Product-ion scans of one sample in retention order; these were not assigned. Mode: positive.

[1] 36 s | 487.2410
Major	487.241; 100.113; 59.064; 73.078
Minor	427.049; 388.182; 101.117; 390.976; 101.112; 388.346; 360.999; 415.222

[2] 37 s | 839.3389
Major	453.168; 425.137
Minor	839.338

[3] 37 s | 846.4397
Major	415.212; 432.238
Minor	846.441; 119.087; 281.139; 135.081

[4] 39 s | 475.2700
Major	475.270
Minor	59.063; 376.258; 60.065; 100.112; 302.192

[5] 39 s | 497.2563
Major	437.189; 438.199
Minor	439.199; 229.062; 83.062; 497.263; 284.166; 364.020; 353.026; 274.972; 303.115

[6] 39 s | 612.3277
Major	198.128; 612.332; 552.137
Minor	453.177; 195.034; 196.039; 198.185; 438.190; 237.078; 91.057; 197.035; 454.166; 415.211; 437.198; 198.166; 116.969

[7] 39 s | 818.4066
Major	415.211; 432.235
Minor	387.179; 818.403; 404.206; 119.085; 281.137; 135.080

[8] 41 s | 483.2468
Major	483.247; 415.209; 69.047
Minor	119.086; 284.178; 430.343; 135.080; 466.338; 423.242; 289.259; 448.338; 422.922; 283.178; 281.135; 466.385; 402.342; 107.090; 195.033; 283.169

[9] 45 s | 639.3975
Major	225.197; 639.400
Minor	453.165; 437.196; 415.205; 535.164; 445.250; 493.151; 475.140; 225.165; 253.089; 119.085

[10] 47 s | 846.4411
Major	415.211; 432.238
Minor	846.437; 119.086; 281.138

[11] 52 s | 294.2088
Major	221.118; 277.181
Minor	165.055; 137.061; 193.123; 294.207; 175.112

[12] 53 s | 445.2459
Major	59.063
Minor	364.334; 392.327; 271.213; 325.188; 429.079; 428.312; 195.038; 428.358; 384.937; 202.962; 428.120; 427.277; 159.080; 324.981

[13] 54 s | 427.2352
Major	427.236; 59.063
Minor	410.316; 232.993; 344.986; 391.314; 324.328; 346.282; 284.175; 409.309; 159.081

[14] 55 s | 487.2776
Major	487.281
Minor	59.063; 427.016; 485.740; 232.980; 470.244; 442.993; 427.220; 319.207; 239.164; 401.964; 195.040; 119.084; 73.080; 427.255; 100.113; 57.084; 195.032

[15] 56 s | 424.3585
Major	424.355; 239.148; 407.339; 195.125; 407.161; 230.248; 195.039
Minor	389.307; 133.086; 59.064; 89.060; 351.098; 149.024; 407.268; 151.094; 364.205; 407.310; 371.297; 177.115; 295.031; 153.001; 366.302; 389.272; 406.253; 365.128; 346.014; 347.015; 347.027; 406.310; 389.209; 389.333; 361.312; 348.284; 322.996; 134.991; 129.093

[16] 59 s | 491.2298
Major	491.228
Minor	59.063; 455.353; 195.036; 427.954; 474.305; 431.172; 368.988; 473.364; 437.327; 437.354; 435.234; 427.929; 387.002; 369.002; 281.031; 369.020

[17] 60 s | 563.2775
Major	563.274
Minor	59.064; 503.300; 546.373; 459.179; 195.036; 521.303; 453.151; 503.276; 503.314; 346.024; 116.967; 545.334; 405.956

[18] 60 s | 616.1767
Major	616.176
Minor	557.165; 498.148; 599.445; 459.285; 177.112; 459.270; 599.411; 133.084; 614.192; 614.222; 89.064

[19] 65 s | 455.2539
Major	455.253; 59.063
Minor	263.129

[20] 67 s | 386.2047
Major	313.119; 215.144; 386.210; 369.187
Minor	369.229; 369.134; 145.099; 369.172; 369.274; 187.106; 175.110; 131.089; 57.072; 159.076

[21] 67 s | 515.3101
Major	515.311
Minor	59.063; 100.114; 321.233; 455.240; 416.214; 217.022; 119.087; 454.896; 454.969; 497.339; 101.128

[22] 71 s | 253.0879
Major	195.036; 116.968; 59.063
Minor	253.089; 134.977; 114.953; 88.939

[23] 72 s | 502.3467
Major	502.341; 493.839; 485.361
Minor	169.127; 420.175; 88.075; 175.096; 177.119; 281.249; 119.085; 485.280; 430.766; 57.072; 317.261; 133.084; 205.133; 187.142; 71.089; 59.064; 187.126

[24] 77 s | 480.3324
Major	480.333; 471.820
Minor	395.270; 281.045; 223.062; 133.088; 463.210; 165.095; 420.183; 121.063; 219.119; 207.030; 281.062; 231.077; 463.229; 427.326; 399.325; 371.097; 91.055; 57.073; 420.215; 355.074; 337.275

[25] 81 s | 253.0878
Major	195.037; 116.968; 59.063
Minor	134.979; 114.951

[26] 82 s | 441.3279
Major	441.328; 340.208; 348.720; 133.086; 364.195
Minor	152.999; 177.118; 89.061; 59.062; 230.938; 59.070; 380.956

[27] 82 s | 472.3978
Major	472.395; 100.114; 419.348; 455.371; 391.355; 395.353
Minor	437.360; 401.321; 419.372; 455.259; 401.341; 338.203; 412.251; 377.341; 83.086; 279.133; 265.222; 418.359; 401.370; 315.176

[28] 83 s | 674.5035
Major	674.503
Minor	657.472; 616.175; 133.085; 287.249; 614.188; 657.346; 503.295; 177.115; 89.062

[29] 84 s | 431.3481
Major	431.347; 59.063
Minor	237.085; 195.036

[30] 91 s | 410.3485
Major	393.319; 239.152; 149.024; 410.353
Minor	133.088; 177.111; 89.061; 393.228; 350.175; 375.290; 279.176; 167.036; 261.156; 113.138; 195.116; 315.270; 151.095; 243.231; 97.072; 71.085

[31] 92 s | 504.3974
Major	487.352
Minor	360.212; 361.220; 363.286; 361.203; 248.209; 292.234; 291.240; 486.356; 121.065; 359.210; 247.204; 133.086; 293.235; 210.129; 89.062; 165.091; 177.115; 122.066; 209.118; 249.203; 90.068

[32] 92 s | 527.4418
Major	527.440
Minor	59.064; 328.199; 133.085; 510.407; 467.194; 195.034; 239.004; 510.341; 221.130; 327.186

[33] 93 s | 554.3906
Major	496.338; 184.073
Minor	554.393; 519.410; 478.331; 413.272; 537.425; 267.173

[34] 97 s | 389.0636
Major	195.036; 116.969
Minor	371.057; 389.063; 134.978

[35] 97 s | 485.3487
Major	485.349
Minor	359.203; 425.160; 263.130; 261.113; 291.230; 133.087; 425.139; 273.226; 450.370; 432.344; 359.196; 89.060; 247.209; 195.036; 432.368; 57.072

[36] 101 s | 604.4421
Major	604.440; 546.354
Minor	587.413; 305.252; 528.342; 519.324; 184.074; 133.088; 447.250; 104.110; 305.234; 349.273; 543.393; 460.251; 447.273; 261.220; 209.121; 89.062; 418.247; 177.113; 544.335

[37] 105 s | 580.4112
Major	522.354
Minor	184.073; 504.338

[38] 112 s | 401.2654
Major	401.267
Minor	281.181; 359.222; 341.200; 289.066; 267.169; 296.952; 384.287; 299.185; 285.174; 383.332; 98.979; 251.180; 207.148; 343.295; 299.196; 59.061; 267.159; 240.235; 59.067; 85.030

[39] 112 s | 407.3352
Major	407.334
Minor	239.143; 133.085; 224.073; 239.154; 89.063; 301.280; 223.062; 257.247; 207.028; 347.147; 149.023; 89.084; 149.043

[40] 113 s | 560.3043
Major	560.310
Minor	501.238; 543.397; 104.108; 543.375; 504.286; 525.436; 305.247; 403.229; 261.227; 321.213; 133.088; 543.452; 403.247; 445.211; 209.114; 177.113; 504.259; 281.242; 211.131; 165.087; 339.224; 318.281; 366.139; 558.526; 349.289; 543.482

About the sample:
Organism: Homo sapiens
Clinical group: bipolar disorder (type I)
Material: fasted plasma
Method: positive mode QTOF
Dataset: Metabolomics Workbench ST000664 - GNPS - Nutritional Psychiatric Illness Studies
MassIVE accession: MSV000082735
